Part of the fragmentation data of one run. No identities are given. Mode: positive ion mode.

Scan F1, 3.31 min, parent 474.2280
strong (>30%): 344.170 435.159 437.227
medium (5-30%): 197.031 225.041 326.168 335.110 399.138 415.161 417.144 417.168 427.188 433.188 435.119 435.214 436.170 457.151 459.180

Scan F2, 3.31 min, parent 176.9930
strong (>30%): 96.961 117.036 137.986 139.989
medium (5-30%): 89.040 91.054 97.961 98.961 109.013 116.977 135.075 136.047 136.067 145.029 149.071 156.023 165.062
weak (<5%): 162.037

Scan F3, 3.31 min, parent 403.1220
strong (>30%): 161.042 188.129 218.087 258.071 279.033 289.092 342.161 347.138 358.121 363.130 363.151 363.180 365.115 369.082 384.167 386.194 389.112 403.127

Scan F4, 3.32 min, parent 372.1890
strong (>30%): 175.080 187.080 210.826 307.082 317.140 329.070 333.049 335.062 335.148 353.148 354.113 355.063 355.087 356.063 357.123 372.189
medium (5-30%): 116.110 330.062

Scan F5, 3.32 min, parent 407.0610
strong (>30%): 327.207 368.235
medium (5-30%): 136.063 237.163 261.115 337.119 343.099 366.038 366.131 368.259 369.245 374.189 388.201 389.149 390.213 391.144 392.161 392.226

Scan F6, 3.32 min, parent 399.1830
strong (>30%): 188.131 258.129 305.015 341.017 361.186 361.206 381.145 383.183
medium (5-30%): 143.085 198.103 267.080 297.198 298.174 330.150 345.090 383.138 384.187 385.198

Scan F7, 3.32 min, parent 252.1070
strong (>30%): 234.150
medium (5-30%): 206.155 234.021 235.152
weak (<5%): 122.062 136.076 149.004 192.995 211.055 236.152 237.073

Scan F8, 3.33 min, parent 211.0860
strong (>30%): 138.131 171.022 183.149
medium (5-30%): 70.065 90.906 102.998 131.932 139.138 151.031 152.022 153.050 155.153 166.122 169.009 169.041 173.035 183.129 184.153

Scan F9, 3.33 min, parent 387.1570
strong (>30%): 136.063 327.033 358.191
medium (5-30%): 116.108 117.110 248.009 290.167 297.095 301.114 308.091 317.036 340.179 347.104 369.217 370.100 370.147 370.161 372.203

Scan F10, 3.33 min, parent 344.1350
strong (>30%): 244.154 326.160
medium (5-30%): 136.062 143.070 145.051 204.122 234.019 265.008 265.058 285.070 291.089 303.113 310.070 327.099 327.159 328.184 329.033 330.157

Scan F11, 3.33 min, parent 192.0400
strong (>30%): 109.947 113.964 145.098 150.025 150.036 151.018 151.054 152.027 153.013 166.088 176.043 177.055 178.023 181.020
medium (5-30%): 91.057 107.984 121.028 152.112

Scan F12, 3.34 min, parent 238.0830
strong (>30%): 183.932 195.933 196.083 197.931 199.021 199.054 220.134
medium (5-30%): 124.935 130.993 153.015 181.101 192.117 197.000 197.077 197.132 200.055 207.056 223.109

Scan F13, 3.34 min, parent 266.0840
strong (>30%): 162.998 192.106 207.063 209.036 219.004 225.028 225.042 225.068 225.100 227.049 227.086 248.132 248.166 250.099 251.057 251.104
medium (5-30%): 228.082 266.080

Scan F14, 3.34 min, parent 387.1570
strong (>30%): 174.114 245.041 282.137 304.074 306.081 310.051 327.041 334.106 346.073 348.176 349.090 349.135 349.156 350.079 358.193 371.146 372.202 373.014

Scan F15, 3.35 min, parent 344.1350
strong (>30%): 136.065 150.081 218.100 225.083 241.077 243.214 265.058 285.031 302.074 303.114 304.941 305.064 312.143 325.157 326.099 326.160 327.164 330.108

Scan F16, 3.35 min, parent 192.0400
strong (>30%): 108.953 113.965 125.018 138.065 151.055 155.029 178.025 178.122
medium (5-30%): 105.062 114.034 133.029 141.986 150.031 164.073 165.067 173.064 176.030 177.045

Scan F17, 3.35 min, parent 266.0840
strong (>30%): 149.096 155.002 209.139 218.021 224.049 224.072 225.047 225.071 225.095 226.074 227.052 227.092 231.099 247.163 248.125 248.167 249.066 252.122

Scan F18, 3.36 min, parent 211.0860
strong (>30%): 128.951 131.928 153.049 169.043 171.022 171.063 183.152 193.057 196.119 211.084
medium (5-30%): 96.961 113.015 129.932 145.102 151.034 187.075 194.120 196.133

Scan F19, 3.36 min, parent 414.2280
strong (>30%): 100.114 145.034 175.054 200.137 212.957 213.028 242.099 243.112 251.099 254.058 286.877 352.049 357.049 368.173 369.097 373.205 375.160 398.150

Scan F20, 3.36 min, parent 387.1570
strong (>30%): 162.058 260.825 289.048 302.083 304.075 314.114 327.040 332.080 341.191 345.131 345.163 350.078 369.130
medium (5-30%): 282.069 296.037 368.229 369.159 371.137

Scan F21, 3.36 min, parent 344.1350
strong (>30%): 216.122 309.189 326.162
medium (5-30%): 136.065 252.163 257.053 265.061 298.124 302.104 305.142 311.213 326.210 327.124 327.149 327.170 327.190 327.208 328.181

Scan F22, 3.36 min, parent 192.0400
strong (>30%): 107.043 107.967 113.963 121.063 135.045 152.006
medium (5-30%): 105.971 106.975 108.074 125.050 150.040 152.060 153.021 162.056 163.055 166.096 178.021 178.054

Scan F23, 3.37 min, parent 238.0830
strong (>30%): 142.097 224.038
medium (5-30%): 99.094 125.028 179.033 179.062 183.937 195.930 197.004 197.037 197.078 197.929 199.055 201.060 204.009 209.014 211.073 221.070

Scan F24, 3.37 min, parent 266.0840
strong (>30%): 224.035 225.073 226.058 227.048 234.111 248.130
medium (5-30%): 99.086 105.075 225.039 226.020 226.073 227.030 227.095 229.153 247.141 249.125 250.149 251.084

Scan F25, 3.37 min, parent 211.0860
strong (>30%): 131.930 142.054 151.037 153.053 167.060 169.010 169.044 171.022 171.059 182.156 192.020 195.057
medium (5-30%): 125.118 131.937 138.126 141.113 153.009 167.077

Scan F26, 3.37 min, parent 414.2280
strong (>30%): 378.242 396.257
medium (5-30%): 257.948 283.211 287.066 333.167 361.113 368.160 373.195 376.125 377.158 378.216 379.249 396.082 397.260 399.128 399.161 400.009

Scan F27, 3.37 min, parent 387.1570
strong (>30%): 185.073 195.035 221.068 299.011 300.079 304.079 314.054 340.174 341.147 341.164 350.180 352.174 369.123 369.206 370.187 371.177 372.127 373.148

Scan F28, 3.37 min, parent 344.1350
strong (>30%): 326.161
medium (5-30%): 327.164
weak (<5%): 159.065 199.056 216.120 251.084 265.058 281.132 287.029 297.136 298.167 302.115 305.056 308.177 325.156 327.122 328.180 328.195

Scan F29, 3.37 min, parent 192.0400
strong (>30%): 110.954 113.965 152.016 155.028 177.996
medium (5-30%): 72.939 104.965 105.974 129.026 135.076 151.036 151.053 152.962 165.072 167.029 174.148 176.028 178.073

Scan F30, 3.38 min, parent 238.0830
strong (>30%): 199.055 224.037
medium (5-30%): 155.066 156.070 157.043 181.040 195.930 197.037 197.924 200.070 201.069 215.090 221.074
weak (<5%): 143.029 153.042 198.040 200.058 217.069

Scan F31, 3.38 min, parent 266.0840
strong (>30%): 185.039 227.049
medium (5-30%): 141.051 209.039 225.068 228.053 234.113 237.102
weak (<5%): 167.029 186.040 211.005 220.138 226.068 229.016 235.124 238.104 248.130 250.145

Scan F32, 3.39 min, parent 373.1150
strong (>30%): 355.134
medium (5-30%): 293.133 309.128 311.144 327.138 337.122 356.137
weak (<5%): 199.055 217.065 291.117 294.139 310.132 312.146 328.141 338.127 357.138

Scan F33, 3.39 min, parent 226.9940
strong (>30%): 185.038
medium (5-30%): 123.037 141.045 159.055 167.032 167.061 171.101 172.094 174.085 185.001 185.073 185.980 186.055 186.086 188.029 190.025 209.038 211.051

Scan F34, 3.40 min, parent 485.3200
strong (>30%): 184.170 196.134 328.175
medium (5-30%): 150.129 163.037 185.175 197.139 329.179 439.150 444.067 445.154 485.321
weak (<5%): 127.040 399.141 399.156 438.140 443.180 446.133

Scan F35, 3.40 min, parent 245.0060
strong (>30%): 70.067 91.054 120.074 120.082 144.913 154.077 163.044 165.086 183.059 188.907 201.126 204.001 204.025 205.008 207.110 208.087 217.132 227.144

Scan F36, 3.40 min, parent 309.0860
strong (>30%): 253.114 271.123
medium (5-30%): 211.004 229.016 235.103 251.096 289.136 291.116 294.138
weak (<5%): 142.044 187.066 211.066 226.052 243.131 254.113 268.062 272.125 289.123

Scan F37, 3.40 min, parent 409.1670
strong (>30%): 327.084 391.173 392.168 393.155 393.190
medium (5-30%): 136.061 238.069 256.072 327.210 328.938 331.152 347.096 347.186 350.157 366.131 368.236 375.180 395.138

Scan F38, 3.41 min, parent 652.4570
strong (>30%): 358.076 381.119 389.091 407.087 444.069 445.144 445.167
medium (5-30%): 164.975 327.094 387.183 399.143 399.168 443.175 444.179 476.240 483.149 501.594 566.140

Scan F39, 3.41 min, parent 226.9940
strong (>30%): 167.065 185.002 185.036 185.079 186.099 188.030 189.019 190.021
medium (5-30%): 152.067 163.060 167.049 169.066 170.080 172.088 188.100 206.036 212.065 214.107

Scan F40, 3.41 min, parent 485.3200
strong (>30%): 163.041 399.147 445.156
medium (5-30%): 135.043 145.031 147.049 184.170 196.132 328.173 344.208 372.042 417.161 421.148 441.034 442.993 446.159 447.162 485.327

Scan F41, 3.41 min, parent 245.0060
strong (>30%): 177.057 183.118 186.041 188.031 188.907 189.011 203.994 204.018 206.037 206.917 207.021 207.061 208.088 211.053 226.077 227.146 228.093 229.068

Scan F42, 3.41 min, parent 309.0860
strong (>30%): 253.112 271.123
medium (5-30%): 142.044 170.026 177.049 211.005 211.064 226.044 226.056 227.084 269.074 269.105 272.051 272.122 289.132 292.114 294.135
weak (<5%): 224.053

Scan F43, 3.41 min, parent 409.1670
strong (>30%): 136.062 257.088 277.226 327.087 327.210 353.063 363.073 368.235 369.234 371.063 371.101 372.182 390.148 391.162 392.173 392.212 393.167 409.161

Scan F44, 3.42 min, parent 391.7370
strong (>30%): 136.065 311.071 353.059
medium (5-30%): 147.044 224.004 248.019 267.080 298.162 309.063 319.110 331.934 348.109 351.175 352.168 354.059 357.121 371.072 375.180

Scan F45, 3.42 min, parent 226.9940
strong (>30%): 167.065 185.081 188.031 215.043
medium (5-30%): 96.962 107.089 117.964 146.995 167.092 168.059 168.070 171.119 186.108 190.020 190.047 195.054 203.047 211.114

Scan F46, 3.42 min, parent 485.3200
strong (>30%): 145.027 147.045 163.040 211.062 287.101 357.152 391.185 399.139 438.318 441.039 445.152 464.120 467.196 470.257
medium (5-30%): 358.062 397.088 420.172 438.082

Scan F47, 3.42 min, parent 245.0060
strong (>30%): 144.916 185.078 186.133 188.031 188.911 203.132 203.145 205.004 206.013 206.044 206.919 207.059 208.095 211.050 217.162 227.087 229.061 230.093

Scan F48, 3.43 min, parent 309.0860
strong (>30%): 170.029 226.052 227.044 227.089 267.082 267.119 268.060 269.098 271.113 271.128 279.068
medium (5-30%): 227.075 229.022 244.051 253.106 270.066 270.089 295.161

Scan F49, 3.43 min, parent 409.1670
strong (>30%): 136.061 226.048 322.008 327.209 362.186 365.119 367.214 368.233 369.243 371.221 378.121 383.068 386.290 391.157 391.193 391.215 393.145 395.210

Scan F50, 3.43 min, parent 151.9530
strong (>30%): 72.937 113.962 113.971
medium (5-30%): 108.040 109.090 111.046 114.049 114.998 119.032 123.074 125.053 135.029 135.043 136.074 137.031

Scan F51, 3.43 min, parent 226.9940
strong (>30%): 167.066 185.076
medium (5-30%): 93.073 141.045 142.907 168.068 171.016 171.080 184.049 185.036 187.987 190.032 195.064 203.969 210.071 211.110 212.055 213.074

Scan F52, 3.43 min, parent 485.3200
strong (>30%): 151.046 163.041 269.072 279.000 317.052 342.134 343.082 388.188 393.960 394.102 399.102 414.096 440.148 443.097 443.132 449.206 467.156 469.105

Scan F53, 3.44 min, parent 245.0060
strong (>30%): 137.065 167.070 177.016 185.075 188.909 189.092 191.057 200.081 203.083 205.026 206.911 219.158 226.095 228.077 230.083
medium (5-30%): 162.133 186.069 204.011

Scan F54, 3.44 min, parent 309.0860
strong (>30%): 167.066 170.027 226.066 228.090 267.088 267.118 268.060 268.096 269.071 269.106 269.138 280.239 290.203 291.147 291.158 293.091 293.131 294.135

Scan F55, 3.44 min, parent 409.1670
strong (>30%): 318.199 368.151 376.207 391.166 392.228 393.181 394.222 409.170
medium (5-30%): 125.096 252.110 297.147 304.045 363.135 364.203 366.128 367.158 368.189 374.161

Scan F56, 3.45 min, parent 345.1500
strong (>30%): 309.164
medium (5-30%): 291.154 292.158 310.168 327.175 328.174
weak (<5%): 102.091 136.063 185.074 265.053 303.110 303.147 305.128 307.143 307.161 311.172 328.107 329.169

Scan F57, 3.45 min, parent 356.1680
strong (>30%): 338.191
medium (5-30%): 300.117 318.128 320.183 339.193
weak (<5%): 198.103 214.104 222.037 244.110 268.108 291.156 301.051 312.127 321.161 321.180 337.156 340.197 341.156

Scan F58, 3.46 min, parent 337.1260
strong (>30%): 300.116 318.129 319.131
medium (5-30%): 168.063 250.099 278.988 282.111 295.114 296.106 297.074 297.127 297.162 302.190 305.131 320.180 321.166 323.142 323.181

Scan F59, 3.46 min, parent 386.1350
strong (>30%): 303.975 346.123
medium (5-30%): 256.056 300.116 302.962 304.970 305.972 306.011 327.105 328.118 345.039 346.098 347.049 347.121 368.100 368.159 369.163 369.190

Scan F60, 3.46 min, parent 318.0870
strong (>30%): 118.086 124.112 233.029 239.975 242.144 244.099 276.047 279.040 279.116 280.063 281.076 301.046 303.109 304.173 318.088
medium (5-30%): 211.091 277.060 278.023

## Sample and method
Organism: Lecanicillium psalliotae
Instrument: Xevo TQ MS
Study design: Pure cultures of the hyperparasitic fungus Lecanicillium psalliotae were grown on different solid substrates (oats, brown rice, white rice, coffee) to compare their metabolite profiles. Runs include blanks and a pooled QC.
Medium: white rice
Strain: H35
Study: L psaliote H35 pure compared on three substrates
